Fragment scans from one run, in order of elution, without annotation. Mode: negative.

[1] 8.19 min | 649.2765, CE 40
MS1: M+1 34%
++++ (over 50%): 78.958 / 152.995
+++ (15 to 50%): 171.006 / 649.278
++ (4 to 15%): 96.968 / 168.913 / 228.209 / 347.078 / 352.976 / 421.238

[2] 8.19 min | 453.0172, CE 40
++++ (over 50%): 112.984
+++ (15 to 50%): 180.972 / 225.185 / 248.960
++ (4 to 15%): 78.958 / 152.995 / 316.946

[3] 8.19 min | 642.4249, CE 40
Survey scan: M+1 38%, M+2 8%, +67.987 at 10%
++++ (over 50%): 267.233
+++ (15 to 50%): 78.958 / 642.426
++ (4 to 15%): 152.995 / 374.187
+ (up to 4%): 268.237 / 284.973 / 573.736 / 574.279

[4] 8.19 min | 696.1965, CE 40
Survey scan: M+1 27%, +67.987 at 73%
++++ (over 50%): 227.201
+++ (15 to 50%): 112.984 / 218.109 / 424.247 / 492.234
++ (4 to 15%): 78.958 / 152.995 / 218.136 / 267.233
+ (up to 4%): 294.199

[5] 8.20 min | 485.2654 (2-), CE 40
++++ (over 50%): 78.958 / 152.995 / 217.866 / 227.201 / 253.217
+++ (15 to 50%): 217.893 / 228.204
++ (4 to 15%): 303.442 / 444.992 / 475.293

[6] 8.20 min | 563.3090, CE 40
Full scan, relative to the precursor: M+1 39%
++++ (over 50%): 78.958 / 152.995 / 227.201 / 563.311
+++ (15 to 50%): 116.927
++ (4 to 15%): 112.984 / 290.947 / 299.724 / 440.485 / 529.660

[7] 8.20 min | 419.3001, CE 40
++++ (over 50%): 218.186
++ (4 to 15%): 100.932 / 113.002 / 115.920 / 153.194 / 318.983 / 338.987 / 378.987 / 398.992 / 407.112

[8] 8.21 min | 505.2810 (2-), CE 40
++++ (over 50%): 152.995 / 240.205 / 253.217 / 267.234 / 269.212 / 437.238
+++ (15 to 50%): 78.958 / 164.926 / 227.202 / 303.441

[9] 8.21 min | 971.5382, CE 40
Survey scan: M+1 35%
++++ (over 50%): 78.958 / 152.995
+++ (15 to 50%): 218.847 / 227.200 / 253.218
++ (4 to 15%): 96.968 / 97.048 / 520.270 / 546.285 / 971.544

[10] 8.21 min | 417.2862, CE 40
++++ (over 50%): 218.822 / 218.852 / 224.811
+++ (15 to 50%): 126.136 / 200.133 / 216.991 / 240.989

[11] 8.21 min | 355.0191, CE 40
++++ (over 50%): 125.096 / 187.097 / 221.783 / 221.809 / 314.987
+++ (15 to 50%): 231.004 / 240.986 / 266.988 / 314.328 / 334.995

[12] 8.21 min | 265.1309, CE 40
++++ (over 50%): 96.959
++ (4 to 15%): 95.933

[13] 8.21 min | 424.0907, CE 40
++++ (over 50%): 227.202
+ (up to 4%): 78.958

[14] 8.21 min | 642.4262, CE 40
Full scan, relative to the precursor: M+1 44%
++++ (over 50%): 267.233
+++ (15 to 50%): 78.958 / 642.427
++ (4 to 15%): 152.995 / 268.235 / 374.184
+ (up to 4%): 285.972 / 450.321

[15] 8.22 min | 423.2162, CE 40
++++ (over 50%): 227.202
+ (up to 4%): 78.958

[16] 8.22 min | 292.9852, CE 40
++++ (over 50%): 221.273 / 252.989 / 292.986
+++ (15 to 50%): 70.077 / 89.023 / 92.995 / 221.155 / 221.247 / 236.106 / 272.999

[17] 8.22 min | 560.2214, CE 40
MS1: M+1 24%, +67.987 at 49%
++++ (over 50%): 227.201
+++ (15 to 50%): 424.247 / 492.234
++ (4 to 15%): 78.958

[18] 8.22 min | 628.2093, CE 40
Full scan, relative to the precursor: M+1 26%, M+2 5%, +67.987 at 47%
++++ (over 50%): 227.201
+++ (15 to 50%): 424.247 / 492.233
++ (4 to 15%): 78.958 / 112.984
+ (up to 4%): 228.204

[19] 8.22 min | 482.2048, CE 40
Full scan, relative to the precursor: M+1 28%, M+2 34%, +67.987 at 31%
++++ (over 50%): 227.201
+++ (15 to 50%): 78.958 / 152.995 / 424.247 / 482.199
++ (4 to 15%): 228.206 / 381.204

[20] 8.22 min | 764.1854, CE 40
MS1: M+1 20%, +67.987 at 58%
++++ (over 50%): 227.201
+++ (15 to 50%): 112.984 / 424.248 / 492.234
++ (4 to 15%): 78.958 / 180.972 / 196.038 / 248.960 / 560.221 / 694.887

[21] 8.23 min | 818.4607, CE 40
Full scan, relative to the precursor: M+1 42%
++++ (over 50%): 227.201 / 424.247
+++ (15 to 50%): 225.185 / 393.203
++ (4 to 15%): 78.958 / 152.994 / 228.205
+ (up to 4%): 102.068 / 214.047 / 719.675

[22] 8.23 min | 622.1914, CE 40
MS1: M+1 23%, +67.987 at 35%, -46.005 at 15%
++++ (over 50%): 78.958 / 196.037 / 508.198
+++ (15 to 50%): 146.960 / 152.995 / 164.926 / 174.955 / 298.001 / 325.996 / 347.130

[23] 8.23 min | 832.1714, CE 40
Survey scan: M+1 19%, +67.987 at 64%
++++ (over 50%): 112.984 / 227.201
+++ (15 to 50%): 492.237
++ (4 to 15%): 128.885 / 180.973 / 248.961 / 263.109 / 424.247 / 523.095 / 560.226

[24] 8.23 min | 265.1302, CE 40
++++ (over 50%): 96.959
++ (4 to 15%): 95.933

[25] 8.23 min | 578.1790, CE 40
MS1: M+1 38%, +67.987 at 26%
++++ (over 50%): 115.919 / 130.943
+++ (15 to 50%): 100.932
++ (4 to 15%): 152.995 / 227.201 / 279.969
+ (up to 4%): 78.958 / 116.927

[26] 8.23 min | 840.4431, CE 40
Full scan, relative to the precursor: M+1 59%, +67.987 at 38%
++++ (over 50%): 225.186 / 227.201
+++ (15 to 50%): 218.808 / 393.206 / 424.247
++ (4 to 15%): 78.958 / 228.205 / 840.447
+ (up to 4%): 267.275

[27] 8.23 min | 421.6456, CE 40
++++ (over 50%): 225.185 / 253.217
+++ (15 to 50%): 78.958 / 152.995
++ (4 to 15%): 167.010 / 196.038 / 254.221
+ (up to 4%): 110.984 / 214.048

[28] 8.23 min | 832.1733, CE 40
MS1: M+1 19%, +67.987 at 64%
++++ (over 50%): 112.984 / 227.201
+++ (15 to 50%): 248.960 / 424.249 / 492.233
++ (4 to 15%): 180.972 / 217.132 / 283.297 / 560.227

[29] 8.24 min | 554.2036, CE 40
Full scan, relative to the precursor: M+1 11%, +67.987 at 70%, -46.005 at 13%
++++ (over 50%): 78.958 / 196.037 / 298.001 / 508.197
+++ (15 to 50%): 164.926 / 227.201 / 347.130
++ (4 to 15%): 136.931 / 140.011 / 152.995

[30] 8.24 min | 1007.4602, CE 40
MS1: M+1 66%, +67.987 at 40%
++++ (over 50%): 227.201
+++ (15 to 50%): 424.246 / 492.233
++ (4 to 15%): 78.958 / 217.906 / 871.485
+ (up to 4%): 228.204

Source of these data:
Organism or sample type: Edwardsiella tarda
Mass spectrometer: Agilent 6470A
Run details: material: Bacterial cells; medium: M9 minimal medium; time: 5 h; treatment: control (no arginine); strain: ATCC 15947; chromatography: Normal phase; Agilent ZORBAX Eclipse Plus C18 (100 x 2.1 mm, 3.5 µm)
Title: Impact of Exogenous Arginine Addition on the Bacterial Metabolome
